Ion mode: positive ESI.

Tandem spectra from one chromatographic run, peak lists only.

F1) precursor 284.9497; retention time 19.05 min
235.112, 100; 219.883, 78; 243.951, 78; 203.144, 73; 227.980, 73; 272.970, 73; 267.171, 70; 208.105, 68; 221.085, 68; 281.945, 68; 227.929, 65; 227.969, 65; 233.192, 65; 243.020, 65; 212.878, 62; 222.951, 62; 269.247, 59; 241.065, 57; 211.146, 54; 236.076, 49; 216.928, 43; 259.715, 41; 216.903, 32; 283.008, 32; 199.044, 30; 200.873, 30; 197.778, 24

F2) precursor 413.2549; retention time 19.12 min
278.893, 100; 369.846, 94; 301.914, 74; 340.886, 73; 370.922, 68; 274.847, 60; 298.966, 60; 320.943, 60; 250.089, 55; 323.921, 53; 198.133, 52; 222.914, 52; 258.976, 52; 303.299, 50; 352.057, 50; 196.152, 48; 366.826, 48; 401.935, 48; 298.128, 47; 299.165, 47; 367.941, 47; 286.933, 45; 298.927, 45; 220.935, 44; 294.988, 44; 301.146, 44; 319.911, 44; 322.880, 44

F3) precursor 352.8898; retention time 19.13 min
309.944, 100; 338.363, 47; 296.930, 43; 265.924, 42; 306.864, 41; 226.896, 37; 204.066, 31; 254.881, 31; 218.867, 28; 266.936, 27; 284.955, 27; 310.923, 26; 245.969, 25; 212.208, 25; 224.992, 25; 291.928, 25; 223.875, 24; 236.963, 24; 260.108, 24; 265.939, 24; 219.874, 23; 270.875, 22; 283.982, 22; 235.862, 21; 254.983, 21; 263.941, 21; 279.051, 21; 304.313, 21

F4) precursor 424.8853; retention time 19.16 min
288.921, 100; 220.935, 52; 239.151, 40; 301.208, 15; 295.922, 15; 329.874, 14; 222.875, 14; 365.878, 13; 239.175, 13; 380.863, 11; 197.135, 11; 325.846, 11; 358.157, 10; 362.881, 10; 335.663, 10; 350.079, 9; 272.998, 9; 304.866, 9; 325.151, 9; 203.090, 9; 213.144, 9; 232.913, 9; 315.113, 9; 394.875, 9; 195.122, 8; 196.107, 8; 246.981, 8; 316.900, 8

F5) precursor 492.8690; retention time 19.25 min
288.923, 100; 475.132, 23; 218.920, 14; 452.814, 14; 324.865, 13; 423.860, 12; 218.931, 12; 283.189, 12; 424.857, 12; 276.736, 11; 422.671, 11; 200.951, 10; 338.938, 10; 220.937, 10; 293.903, 9; 395.223, 9; 403.820, 9; 198.947, 9; 199.016, 9; 326.986, 9; 340.185, 9; 289.951, 9; 351.830, 9; 391.924, 9; 436.785, 9; 444.965, 9; 486.889, 9; 275.927, 8

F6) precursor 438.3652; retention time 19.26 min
239.149, 100; 300.888, 18; 300.903, 14; 226.952, 14; 381.943, 13; 240.155, 12; 232.906, 11; 377.909, 10; 244.951, 10; 195.126, 9; 254.900, 9; 304.885, 9; 304.972, 9; 301.215, 9; 250.932, 8; 204.923, 7; 318.892, 7; 392.212, 7; 283.198, 7; 217.030, 6; 239.169, 6; 231.106, 6; 294.928, 6; 422.309, 6; 422.687, 6; 197.131, 5; 254.973, 5; 257.873, 5

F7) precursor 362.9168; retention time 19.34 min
226.948, 100; 294.880, 94; 226.951, 80; 244.897, 31; 226.914, 27; 360.317, 25; 224.941, 25; 267.019, 25; 310.315, 22; 280.892, 21; 292.949, 21; 234.920, 21; 361.090, 21; 224.955, 20; 251.138, 20; 302.939, 19; 212.099, 19; 220.887, 19; 255.101, 19; 289.951, 19; 318.931, 19; 323.015, 19; 329.251, 19; 361.114, 19; 233.037, 18; 245.122, 18; 264.902, 18; 270.940, 18

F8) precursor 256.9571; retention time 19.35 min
195.126, 100; 214.942, 100; 202.893, 93; 205.198, 90; 224.203, 90; 205.016, 87; 201.205, 80; 203.085, 80; 239.143, 80; 199.031, 77; 202.996, 70; 213.052, 67; 197.174, 47; 196.049, 43

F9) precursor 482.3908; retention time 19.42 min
283.174, 100; 283.194, 37; 346.874, 29; 272.947, 20; 410.879, 17; 465.360, 16; 355.905, 15; 409.206, 14; 452.029, 14; 265.164, 13; 284.958, 13; 322.187, 13; 213.124, 13; 224.054, 13; 412.253, 13; 428.938, 13; 440.003, 13; 465.396, 13; 205.130, 13; 244.995, 13; 310.874, 13; 388.882, 13; 437.944, 13; 451.200, 13; 453.883, 13; 208.890, 12; 226.061, 12; 334.175, 12

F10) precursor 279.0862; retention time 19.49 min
201.047, 100; 219.054, 47; 202.049, 25; 277.222, 12; 216.906, 11; 248.984, 10; 203.007, 9; 223.090, 9; 205.036, 9; 231.197, 9; 242.004, 9; 236.029, 9; 252.980, 9; 261.188, 9; 206.021, 8; 213.012, 8; 214.935, 8; 224.132, 8; 277.080, 8; 197.006, 8; 205.016, 8; 221.062, 8; 194.994, 8; 219.028, 8; 220.058, 8; 239.240, 7; 244.952, 7; 207.119, 6

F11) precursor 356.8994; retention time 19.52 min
220.934, 100; 288.924, 51; 338.365, 29; 240.974, 24; 220.957, 22; 339.342, 21; 339.127, 19; 355.365, 17; 328.161, 15; 199.087, 14; 228.964, 14; 341.072, 14; 204.939, 13; 221.946, 13; 222.962, 13; 236.987, 13; 268.264, 13; 195.113, 12; 338.335, 12; 341.171, 12; 222.985, 12; 226.040, 12; 226.950, 12; 316.064, 12; 339.223, 12; 258.993, 12; 300.196, 11; 204.953, 11

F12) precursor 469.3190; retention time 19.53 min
283.175, 100; 195.123, 31; 331.914, 28; 262.917, 26; 226.953, 25; 451.362, 24; 216.951, 20; 317.828, 20; 295.228, 18; 284.183, 18; 294.917, 18; 409.231, 17; 226.923, 17; 267.968, 17; 355.432, 16; 217.865, 16; 305.936, 16; 381.940, 16; 332.833, 15; 466.305, 15; 467.363, 15; 306.960, 15; 332.953, 15; 442.834, 15; 301.212, 14; 311.303, 14; 318.792, 14; 376.779, 14

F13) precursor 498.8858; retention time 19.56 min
226.950, 100; 283.175, 30; 232.912, 24; 284.178, 21; 270.957, 17; 422.812, 16; 362.931, 14; 400.922, 13; 332.822, 13; 278.971, 12; 197.152, 11; 331.915, 11; 226.188, 10; 250.947, 10; 278.890, 10; 280.882, 10; 380.962, 10; 399.929, 10; 269.174, 10; 299.915, 10; 225.226, 9; 271.124, 9; 370.904, 9; 391.855, 9; 290.972, 9; 298.792, 9; 305.941, 9; 315.183, 9

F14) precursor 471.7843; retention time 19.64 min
200.952, 100; 226.955, 70; 469.326, 55; 294.921, 34; 226.892, 24; 423.845, 24; 200.970, 22; 269.974, 19; 305.928, 19; 401.802, 19; 322.866, 19; 201.042, 18; 435.187, 18; 244.078, 17; 340.877, 17; 413.270, 17; 220.096, 17; 265.954, 17; 245.036, 16; 299.226, 16; 381.793, 16; 383.803, 16; 434.897, 16; 310.947, 15; 330.825, 15; 387.983, 15; 368.797, 15; 446.792, 15

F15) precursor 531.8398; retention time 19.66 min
489.810, 100; 226.948, 62; 288.921, 48; 336.805, 46; 204.910, 36; 285.958, 34; 378.840, 32; 330.914, 30; 529.604, 29; 381.805, 28; 443.764, 26; 451.805, 26; 312.978, 25; 495.895, 25; 393.001, 24; 330.814, 24; 331.926, 23; 402.926, 23; 446.869, 23; 301.034, 22; 450.410, 22; 421.325, 22; 463.084, 22; 347.314, 21; 401.903, 21; 407.897, 21; 414.110, 21; 456.895, 21

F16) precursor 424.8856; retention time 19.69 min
239.148, 100; 288.919, 66; 220.931, 50; 356.906, 28; 240.152, 19; 331.924, 18; 195.123, 17; 322.963, 16; 328.907, 15; 290.926, 14; 226.951, 14; 288.946, 13; 273.947, 12; 331.210, 11; 422.101, 11; 422.287, 10; 250.009, 10; 305.915, 10; 344.891, 10; 368.913, 10; 279.923, 9; 298.932, 9; 330.923, 9; 407.344, 9; 222.147, 9; 281.794, 9; 300.175, 9; 323.240, 9

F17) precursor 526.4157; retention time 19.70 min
327.201, 100; 226.951, 40; 256.960, 17; 322.950, 15; 301.217, 15; 327.224, 13; 327.237, 13; 362.901, 13; 336.808, 13; 267.928, 12; 328.201, 12; 485.806, 12; 432.977, 12; 489.802, 12; 469.317, 11; 466.860, 11; 469.338, 10; 195.100, 10; 225.928, 9; 288.879, 9; 332.911, 9; 453.818, 9; 477.933, 9; 313.905, 9; 327.875, 9; 386.853, 9; 278.872, 9; 346.881, 9

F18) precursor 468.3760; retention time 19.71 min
283.172, 100; 283.188, 38; 194.935, 27; 262.928, 25; 284.177, 23; 331.920, 21; 220.944, 19; 404.783, 19; 330.923, 17; 362.896, 17; 370.379, 16; 239.141, 16; 266.901, 16; 349.225, 16; 232.867, 15; 276.894, 15; 218.869, 15; 303.926, 15; 324.072, 15; 348.959, 15; 386.880, 15; 226.916, 14; 253.933, 14; 282.946, 14; 302.295, 14; 434.791, 14; 435.376, 14; 445.841, 14

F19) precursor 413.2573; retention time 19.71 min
278.896, 100; 317.939, 53; 254.896, 51; 288.925, 51; 232.905, 44; 331.088, 43; 226.959, 40; 313.934, 33; 365.901, 33; 318.105, 31; 210.906, 31; 298.107, 31; 318.161, 31; 378.912, 31; 249.900, 30; 297.943, 30; 329.310, 30; 269.838, 29; 298.879, 29; 395.183, 29; 352.971, 28; 366.908, 28; 379.291, 28; 400.912, 28; 208.883, 27; 218.951, 27; 329.849, 27; 225.222, 26

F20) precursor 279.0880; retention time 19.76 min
201.047, 100; 219.054, 89; 202.993, 32; 235.169, 24; 205.011, 19; 194.998, 13; 277.162, 13; 222.926, 11; 196.997, 11; 204.003, 11; 226.941, 11; 231.197, 11; 233.891, 11; 236.110, 11; 248.899, 10; 206.111, 9; 209.873, 9; 236.031, 9; 220.924, 9; 221.012, 9; 222.015, 9; 262.037, 9; 262.186, 9; 263.198, 9; 228.124, 8; 232.010, 8; 250.181, 8; 258.102, 8

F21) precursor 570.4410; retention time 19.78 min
371.228, 100; 226.953, 81; 336.796, 73; 489.792, 50; 471.795, 49; 381.799, 48; 489.816, 42; 330.810, 40; 268.933, 31; 459.868, 29; 285.815, 28; 270.966, 26; 487.807, 25; 504.819, 25; 388.912, 25; 570.448, 25; 232.911, 24; 294.879, 24; 220.933, 23; 216.954, 23; 485.866, 23; 272.940, 22; 288.906, 22; 458.858, 22; 495.834, 22; 568.400, 21; 455.218, 20; 481.856, 20

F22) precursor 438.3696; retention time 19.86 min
239.148, 100; 232.907, 16; 300.890, 15; 409.937, 14; 304.967, 11; 305.021, 11; 343.955, 11; 300.902, 10; 382.886, 9; 274.965, 9; 377.909, 9; 220.934, 8; 383.938, 7; 423.430, 7; 311.993, 7; 342.895, 7; 393.914, 7; 254.148, 7; 324.931, 6; 352.856, 6; 372.172, 6; 325.797, 6; 316.966, 6; 404.122, 6; 203.109, 6; 207.077, 6; 225.229, 6; 390.846, 6

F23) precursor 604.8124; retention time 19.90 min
226.949, 100; 226.963, 56; 198.955, 47; 398.895, 34; 200.953, 26; 194.934, 22; 512.823, 22; 537.850, 22; 343.812, 21; 489.804, 21; 467.827, 20; 262.917, 20; 282.871, 20; 353.760, 19; 469.361, 19; 288.926, 18; 463.881, 17; 522.600, 17; 526.741, 17; 313.010, 17; 421.944, 17; 314.931, 16; 443.897, 16; 273.071, 16; 313.818, 16; 358.799, 16; 450.914, 16; 535.865, 16

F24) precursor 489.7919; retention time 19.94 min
288.923, 100; 428.805, 76; 422.877, 72; 471.795, 72; 302.815, 66; 475.147, 62; 410.780, 57; 284.812, 54; 200.953, 51; 422.883, 49; 457.134, 49; 283.794, 48; 381.806, 46; 381.790, 45; 422.797, 43; 422.852, 43; 422.872, 42; 284.955, 40; 448.808, 40; 286.873, 39; 308.809, 37; 430.796, 37; 319.774, 35; 428.785, 35; 475.311, 35; 304.893, 34; 338.859, 34; 392.340, 33

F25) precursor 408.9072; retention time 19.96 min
195.119, 100; 196.132, 28; 210.906, 26; 407.312, 25; 272.957, 23; 279.159, 22; 282.966, 22; 292.950, 22; 314.675, 22; 250.186, 20; 372.912, 19; 196.931, 18; 273.947, 17; 290.004, 17; 402.953, 17; 196.034, 16; 339.891, 16; 262.930, 15; 300.907, 15; 341.949, 15; 223.889, 15; 226.921, 15; 249.003, 15; 310.931, 15; 314.942, 14; 342.003, 14; 376.084, 14; 391.258, 14

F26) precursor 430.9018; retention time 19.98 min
226.951, 100; 294.885, 16; 232.906, 10; 332.922, 10; 267.904, 9; 429.370, 9; 345.087, 9; 363.874, 9; 213.148, 8; 415.233, 7; 389.024, 7; 242.936, 7; 331.921, 7; 289.936, 6; 373.905, 6; 251.930, 6; 371.222, 6; 361.972, 6; 367.410, 6; 369.940, 6; 265.964, 6; 322.968, 6; 358.182, 6; 266.924, 6; 286.840, 6; 295.951, 6; 326.104, 6; 387.823, 6

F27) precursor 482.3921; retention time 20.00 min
283.174, 100; 304.876, 12; 407.811, 11; 405.884, 11; 420.173, 11; 236.869, 10; 261.272, 10; 409.789, 10; 200.949, 10; 283.814, 10; 451.782, 10; 220.915, 9; 354.820, 9; 393.165, 9; 406.776, 9; 415.204, 9; 285.187, 9; 312.948, 9; 316.947, 9; 366.928, 9; 383.800, 9; 470.864, 9; 210.184, 9; 252.888, 9; 285.157, 9; 363.036, 9; 422.973, 9; 287.956, 8

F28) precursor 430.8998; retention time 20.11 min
226.950, 100; 294.878, 15; 429.374, 12; 294.978, 12; 429.251, 7; 334.830, 6; 362.728, 6; 369.958, 6; 277.134, 6; 300.230, 5; 305.872, 5; 335.365, 5; 355.328, 5; 383.194, 5; 254.971, 5; 227.959, 5; 237.079, 5; 286.910, 5; 305.856, 5; 361.000, 5; 297.911, 5; 371.862, 5; 229.898, 5; 340.928, 5; 347.919, 5; 389.226, 5; 211.075, 5; 286.886, 5
